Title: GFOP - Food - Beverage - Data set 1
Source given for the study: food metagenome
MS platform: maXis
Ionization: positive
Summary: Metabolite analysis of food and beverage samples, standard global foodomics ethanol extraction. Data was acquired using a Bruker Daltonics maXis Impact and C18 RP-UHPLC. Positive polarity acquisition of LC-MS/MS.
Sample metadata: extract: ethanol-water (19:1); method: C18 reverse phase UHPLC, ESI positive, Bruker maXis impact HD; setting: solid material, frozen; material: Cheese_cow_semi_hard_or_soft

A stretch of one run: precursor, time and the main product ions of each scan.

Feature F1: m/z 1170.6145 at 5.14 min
229.1501 | 100 / 624.8682 | 75 / 625.3683 | 50 / 649.3123 | 53 / 649.8121 | 36 / 686.3889 | 41 / 734.3589 | 47 / 734.8691 | 36 / 807.8991 | 44 / 808.3963 | 40 / 864.4374 | 53 / 864.9365 | 44 / 865.4398 | 30 / 882.5074 | 40 / 920.9801 | 34 / 921.4766 | 32 / 939.5263 | 83 / 940.5270 | 47 / 1131.0575 | 39 / 1131.5566 | 42 / 1132.0632 | 31 / 1170.6097 | 32

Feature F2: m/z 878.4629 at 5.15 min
86.0947 | 40 / 120.0786 | 64 / 136.0737 | 97 / 143.1157 | 60 / 169.1303 | 88 / 183.1470 | 38 / 185.1611 | 37 / 187.1416 | 62 / 197.1261 | 73 / 211.1409 | 36 / 213.1561 | 36 / 229.1501 | 100 / 233.1259 | 48 / 258.1036 | 47 / 261.1203 | 34 / 292.1240 | 38 / 613.7927 | 31 / 624.8687 | 35 / 649.3146 | 56 / 649.8158 | 48 / 722.8471 | 33 / 779.3838 | 41

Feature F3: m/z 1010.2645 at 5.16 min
120.0790 | 23 / 187.1041 | 15 / 212.1355 | 13 / 295.1354 | 15 / 295.1709 | 11 / 296.1537 | 12 / 323.1667 | 40 / 392.1875 | 61 / 393.1873 | 13 / 395.2203 | 17 / 410.1978 | 36 / 491.2534 | 34 / 492.2555 | 11 / 526.2611 | 18 / 543.3068 | 11 / 640.3561 | 100 / 641.3578 | 34 / 673.3297 | 12 / 708.3192 | 15 / 821.4016 | 21 / 909.1251 | 15 / 909.4622 | 11

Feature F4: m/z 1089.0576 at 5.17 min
120.0790 | 20 / 187.1042 | 12 / 187.1408 | 27 / 215.1359 | 15 / 226.1161 | 11 / 231.1665 | 13 / 295.1365 | 10 / 296.1549 | 11 / 323.1659 | 39 / 392.1865 | 55 / 393.1894 | 14 / 395.2216 | 19 / 410.1966 | 37 / 491.2536 | 32 / 509.2652 | 15 / 526.2652 | 15 / 527.2726 | 27 / 543.3030 | 13 / 640.3562 | 100 / 641.3582 | 33 / 673.3261 | 12 / 787.4180 | 10

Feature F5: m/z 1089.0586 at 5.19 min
120.0801 | 18 / 187.1411 | 25 / 215.1351 | 10 / 226.1135 | 10 / 231.1657 | 10 / 295.1351 | 10 / 295.1704 | 11 / 296.1551 | 11 / 323.1668 | 42 / 324.1696 | 10 / 392.1873 | 53 / 395.2237 | 15 / 410.1963 | 38 / 491.2543 | 34 / 492.2581 | 10 / 509.2665 | 15 / 526.2623 | 20 / 527.2741 | 34 / 543.3080 | 16 / 640.3569 | 100 / 641.3597 | 37 / 673.3275 | 15

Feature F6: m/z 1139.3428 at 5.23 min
120.0791 | 15 / 173.1254 | 26 / 187.1056 | 10 / 201.1194 | 21 / 212.1350 | 12 / 284.1559 | 12 / 302.1668 | 20 / 323.1672 | 38 / 392.1863 | 45 / 393.1893 | 9 / 395.2247 | 15 / 410.1970 | 36 / 481.2682 | 10 / 491.2548 | 46 / 492.2576 | 12 / 509.2627 | 12 / 526.2620 | 15 / 543.3059 | 16 / 640.3563 | 100 / 641.3589 | 34 / 673.3275 | 13 / 787.4220 | 11

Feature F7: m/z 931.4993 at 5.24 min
136.0733 | 49 / 143.1153 | 89 / 169.1309 | 47 / 171.1099 | 45 / 231.1664 | 100 / 233.1248 | 54 / 261.1186 | 43 / 292.1249 | 37 / 441.3004 | 41 / 613.7922 | 49 / 649.3124 | 100 / 649.8136 | 78 / 650.3141 | 37 / 722.8438 | 63 / 723.3450 | 51 / 734.3618 | 47 / 734.8635 | 38 / 779.3845 | 65 / 779.8853 | 55 / 835.9256 | 51 / 836.4263 | 46 / 864.4369 | 42

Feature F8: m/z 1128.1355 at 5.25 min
211.1411 | 10 / 233.1607 | 24 / 258.1043 | 12 / 261.1552 | 67 / 262.1574 | 11 / 292.1238 | 17 / 374.2383 | 54 / 375.2419 | 14 / 405.2074 | 16 / 421.1656 | 19 / 441.3007 | 35 / 509.3046 | 11 / 534.2469 | 10 / 537.3002 | 18 / 665.3538 | 19 / 666.3567 | 12 / 794.3958 | 51 / 795.3994 | 24 / 1012.5600 | 11 / 1013.0563 | 12 / 1069.5961 | 10 / 1128.1353 | 100

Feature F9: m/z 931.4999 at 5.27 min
86.0956 | 34 / 136.0734 | 43 / 143.1155 | 73 / 169.1304 | 41 / 171.1101 | 38 / 231.1664 | 83 / 233.1246 | 51 / 261.1194 | 36 / 292.1246 | 32 / 441.3001 | 34 / 613.7931 | 47 / 614.2947 | 34 / 649.3127 | 100 / 649.8134 | 71 / 722.8440 | 59 / 723.3453 | 49 / 734.3621 | 37 / 779.3854 | 58 / 779.8876 | 52 / 835.9267 | 42 / 836.4269 | 38 / 864.4368 | 33

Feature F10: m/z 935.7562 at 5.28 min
86.0956 | 32 / 136.0737 | 54 / 143.1157 | 100 / 169.1308 | 42 / 171.1103 | 44 / 197.1256 | 34 / 231.1669 | 86 / 233.1242 | 72 / 261.1190 | 49 / 292.1240 | 31 / 613.7927 | 42 / 614.2949 | 37 / 649.3130 | 72 / 649.8137 | 79 / 650.3129 | 53 / 722.8427 | 37 / 723.3459 | 45 / 723.8462 | 36 / 779.8867 | 45 / 780.3876 | 30 / 836.4284 | 29 / 836.9280 | 29

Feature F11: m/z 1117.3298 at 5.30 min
120.0796 | 10 / 159.1114 | 8 / 187.1047 | 9 / 187.1413 | 10 / 212.1381 | 7 / 215.1355 | 11 / 226.1153 | 8 / 323.1667 | 33 / 392.1865 | 35 / 393.1895 | 9 / 395.2222 | 12 / 410.1981 | 30 / 411.2017 | 7 / 481.2701 | 8 / 491.2531 | 28 / 509.2649 | 10 / 526.2651 | 12 / 543.3077 | 14 / 640.3572 | 100 / 641.3615 | 29 / 642.3619 | 8 / 673.3260 | 12

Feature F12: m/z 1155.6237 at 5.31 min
226.1151 | 26 / 227.0981 | 22 / 244.1249 | 16 / 245.1252 | 11 / 308.1929 | 11 / 340.1576 | 26 / 342.1759 | 23 / 409.2380 | 13 / 453.2408 | 11 / 455.2580 | 37 / 472.2844 | 13 / 583.3143 | 87 / 584.3179 | 31 / 638.3412 | 31 / 698.3770 | 100 / 699.3795 | 36 / 867.9503 | 20 / 868.4516 | 19 / 871.4615 | 15 / 933.5287 | 12 / 1032.5924 | 45 / 1033.5978 | 25

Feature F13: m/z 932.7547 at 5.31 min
86.0956 | 43 / 136.0738 | 51 / 143.1157 | 85 / 169.1313 | 38 / 171.1100 | 50 / 231.1667 | 100 / 233.1245 | 59 / 258.1048 | 34 / 261.1192 | 48 / 292.1249 | 37 / 421.1662 | 33 / 441.3009 | 40 / 613.7932 | 43 / 649.3122 | 84 / 649.8136 | 64 / 722.8457 | 49 / 723.3466 | 39 / 734.3644 | 33 / 779.3857 | 53 / 779.8869 | 43 / 835.9276 | 37 / 836.4283 | 35

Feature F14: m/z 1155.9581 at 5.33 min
226.1152 | 29 / 227.0991 | 23 / 242.1460 | 13 / 244.1264 | 16 / 340.1571 | 31 / 342.1761 | 23 / 409.2393 | 13 / 453.2394 | 15 / 455.2582 | 37 / 472.2855 | 15 / 583.3156 | 97 / 584.3171 | 32 / 638.3412 | 33 / 639.3426 | 13 / 698.3774 | 100 / 699.3810 | 37 / 867.9531 | 22 / 868.4507 | 22 / 871.4577 | 15 / 933.5251 | 18 / 1032.5952 | 50 / 1033.5964 | 27

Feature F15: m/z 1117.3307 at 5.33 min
120.0794 | 21 / 159.1106 | 10 / 169.1304 | 11 / 187.1061 | 11 / 197.1261 | 16 / 231.1676 | 8 / 323.1669 | 34 / 326.1660 | 20 / 392.1875 | 49 / 393.1887 | 11 / 395.2218 | 14 / 410.1965 | 31 / 491.2555 | 33 / 492.2569 | 11 / 509.2647 | 13 / 526.2643 | 15 / 543.3067 | 15 / 640.3568 | 100 / 641.3610 | 36 / 642.3614 | 9 / 673.3279 | 13 / 787.4243 | 9

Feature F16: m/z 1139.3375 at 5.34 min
120.0792 | 16 / 173.1276 | 23 / 187.1054 | 12 / 201.1200 | 34 / 212.1367 | 15 / 226.1156 | 12 / 295.1372 | 19 / 295.1734 | 13 / 302.1686 | 23 / 323.1654 | 46 / 392.1877 | 68 / 393.1897 | 17 / 395.2219 | 14 / 410.1983 | 45 / 481.2671 | 13 / 491.2513 | 47 / 509.2647 | 12 / 526.2673 | 16 / 640.3577 | 100 / 641.3583 | 39 / 673.3279 | 16 / 840.4717 | 21

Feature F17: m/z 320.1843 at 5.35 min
74.0256 | 7 / 102.0540 | 7 / 149.0230 | 37 / 155.1390 | 5 / 166.0502 | 33 / 167.0565 | 4 / 180.1705 | 21 / 181.1738 | 3 / 210.1826 | 38 / 211.1861 | 5 / 256.1867 | 100 / 257.1925 | 16

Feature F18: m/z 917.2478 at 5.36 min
116.0691 | 48 / 201.1209 | 46 / 226.1150 | 59 / 227.1000 | 34 / 296.1937 | 21 / 300.1871 | 70 / 308.1934 | 19 / 340.1573 | 52 / 342.1768 | 57 / 365.2123 | 24 / 409.2389 | 19 / 427.2652 | 22 / 453.2393 | 37 / 455.2576 | 66 / 463.2495 | 25 / 537.2931 | 19 / 583.3149 | 100 / 584.3202 | 41 / 609.3327 | 25 / 638.3445 | 43 / 698.3782 | 90 / 699.3784 | 34

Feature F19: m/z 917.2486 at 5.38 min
116.0694 | 50 / 201.1203 | 49 / 226.1148 | 55 / 227.1004 | 37 / 242.1467 | 20 / 244.1255 | 19 / 296.1915 | 23 / 300.1876 | 67 / 340.1571 | 51 / 342.1760 | 54 / 365.2146 | 25 / 453.2411 | 40 / 455.2584 | 67 / 456.2628 | 19 / 463.2503 | 23 / 472.2841 | 20 / 583.3164 | 100 / 584.3159 | 33 / 609.3311 | 23 / 638.3433 | 46 / 698.3779 | 79 / 699.3813 | 32

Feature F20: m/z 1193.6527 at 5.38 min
226.1150 | 25 / 227.1002 | 19 / 244.1261 | 14 / 340.1570 | 26 / 342.1764 | 23 / 453.2383 | 18 / 455.2591 | 34 / 472.2842 | 12 / 583.3161 | 87 / 584.3192 | 30 / 601.3272 | 21 / 620.3348 | 17 / 638.3408 | 28 / 698.3770 | 100 / 699.3804 | 41 / 700.3856 | 11 / 924.4960 | 23 / 924.9945 | 23 / 933.5303 | 12 / 984.5391 | 14 / 1032.5959 | 46 / 1033.5955 | 28

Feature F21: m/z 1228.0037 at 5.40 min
226.1160 | 32 / 227.0994 | 23 / 244.1251 | 18 / 300.1873 | 30 / 340.1564 | 34 / 342.1764 | 20 / 453.2404 | 15 / 455.2590 | 36 / 463.2477 | 16 / 583.3160 | 94 / 584.3176 | 31 / 638.3427 | 25 / 698.3785 | 100 / 699.3812 | 42 / 707.3685 | 14 / 876.4779 | 14 / 876.9766 | 14 / 968.0073 | 21 / 968.5124 | 20 / 969.0126 | 12 / 1032.5948 | 33 / 1033.5981 | 23

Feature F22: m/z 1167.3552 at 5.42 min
120.0800 | 22 / 201.1224 | 24 / 219.1318 | 32 / 226.1166 | 20 / 295.1328 | 17 / 323.1680 | 57 / 382.2027 | 20 / 392.1880 | 100 / 393.1912 | 21 / 395.2181 | 26 / 410.1985 | 68 / 413.2034 | 21 / 491.2550 | 69 / 492.2585 | 28 / 509.2652 | 33 / 526.2650 | 22 / 622.3480 | 25 / 640.3566 | 77 / 641.3599 | 24 / 673.3273 | 18 / 840.4737 | 65 / 841.4760 | 22

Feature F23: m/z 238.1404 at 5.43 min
91.0524 | 3 / 94.0613 | 3 / 106.0631 | 3 / 108.0788 | 3 / 109.0636 | 5 / 119.0846 | 3 / 136.1091 | 26 / 137.0933 | 7 / 148.0724 | 23 / 149.0798 | 5 / 150.1258 | 7 / 151.1284 | 3 / 178.1208 | 100 / 179.1212 | 9 / 238.1386 | 11

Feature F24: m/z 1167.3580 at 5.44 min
120.0785 | 24 / 187.1415 | 21 / 212.1379 | 24 / 219.1307 | 36 / 323.1674 | 91 / 332.2116 | 26 / 392.1897 | 100 / 393.1928 | 23 / 395.2229 | 31 / 410.1983 | 70 / 411.2006 | 19 / 413.2003 | 29 / 491.2540 | 88 / 492.2575 | 27 / 509.2651 | 34 / 526.2696 | 30 / 622.3461 | 25 / 640.3582 | 96 / 641.3614 | 28 / 673.3288 | 29 / 840.4737 | 66 / 841.4811 | 25

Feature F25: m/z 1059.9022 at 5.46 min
86.0958 | 54 / 136.0737 | 70 / 169.1314 | 54 / 197.1254 | 47 / 231.1674 | 100 / 258.1052 | 49 / 292.1251 | 54 / 421.1657 | 72 / 441.3029 | 81 / 462.2177 | 70 / 535.7506 | 68 / 592.2910 | 86 / 592.7932 | 53 / 615.8608 | 42 / 648.8339 | 83 / 649.3341 | 58 / 724.3352 | 48 / 730.9422 | 75 / 731.4451 | 60 / 858.9119 | 73 / 859.4161 | 59 / 923.4283 | 49

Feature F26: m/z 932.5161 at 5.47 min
86.0957 | 42 / 136.0741 | 98 / 169.1316 | 67 / 183.1475 | 45 / 197.1258 | 69 / 211.1411 | 47 / 231.1667 | 100 / 258.1056 | 47 / 292.1261 | 51 / 310.2071 | 33 / 421.1670 | 35 / 441.3011 | 81 / 541.2726 | 33 / 615.8647 | 34 / 616.3635 | 32 / 667.8354 | 39 / 668.3361 | 44 / 730.9371 | 33 / 765.8958 | 31 / 801.4198 | 64 / 914.4999 | 86 / 915.5117 | 32

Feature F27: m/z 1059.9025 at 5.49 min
120.0786 | 43 / 136.0735 | 82 / 169.1311 | 60 / 197.1274 | 62 / 211.1423 | 37 / 231.1672 | 90 / 258.1046 | 37 / 292.1247 | 65 / 421.1677 | 60 / 441.3012 | 100 / 462.2183 | 79 / 535.7521 | 69 / 592.2938 | 86 / 592.7955 | 47 / 648.8324 | 62 / 649.3354 | 43 / 730.9420 | 67 / 731.4426 | 48 / 858.9144 | 49 / 859.4198 | 50 / 859.9144 | 41 / 923.4307 | 43

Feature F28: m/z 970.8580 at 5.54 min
136.0734 | 40 / 169.1313 | 40 / 183.1467 | 42 / 197.1255 | 34 / 211.1411 | 45 / 219.0768 | 44 / 231.1670 | 100 / 247.0714 | 29 / 258.1048 | 29 / 292.1249 | 32 / 339.1980 | 80 / 344.1227 | 43 / 410.2346 | 40 / 441.3008 | 55 / 557.3005 | 32 / 656.2982 | 53 / 670.3825 | 43 / 730.9430 | 39 / 731.4425 | 36 / 783.4651 | 35 / 803.3644 | 40 / 916.4468 | 41

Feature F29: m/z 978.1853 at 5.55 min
86.0957 | 24 / 136.0740 | 31 / 169.1308 | 29 / 171.0728 | 27 / 183.1463 | 55 / 211.1416 | 51 / 219.0765 | 68 / 231.1673 | 100 / 247.0711 | 35 / 339.1979 | 71 / 344.1229 | 45 / 410.2349 | 31 / 441.3010 | 47 / 615.8645 | 24 / 656.2976 | 45 / 730.9416 | 37 / 731.4437 | 36 / 803.3655 | 28 / 895.8292 | 27 / 896.1655 | 43 / 896.4981 | 34 / 916.4478 | 31

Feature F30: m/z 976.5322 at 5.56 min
86.0955 | 32 / 136.0736 | 28 / 169.1315 | 35 / 171.0737 | 30 / 183.1468 | 61 / 197.1248 | 26 / 211.1417 | 58 / 219.0761 | 73 / 231.1669 | 100 / 247.0711 | 43 / 339.1980 | 89 / 344.1230 | 55 / 410.2343 | 39 / 441.3018 | 54 / 457.2055 | 28 / 557.3018 | 27 / 656.2975 | 44 / 730.9404 | 32 / 731.4456 | 27 / 895.8290 | 30 / 896.1650 | 43 / 896.4983 | 31
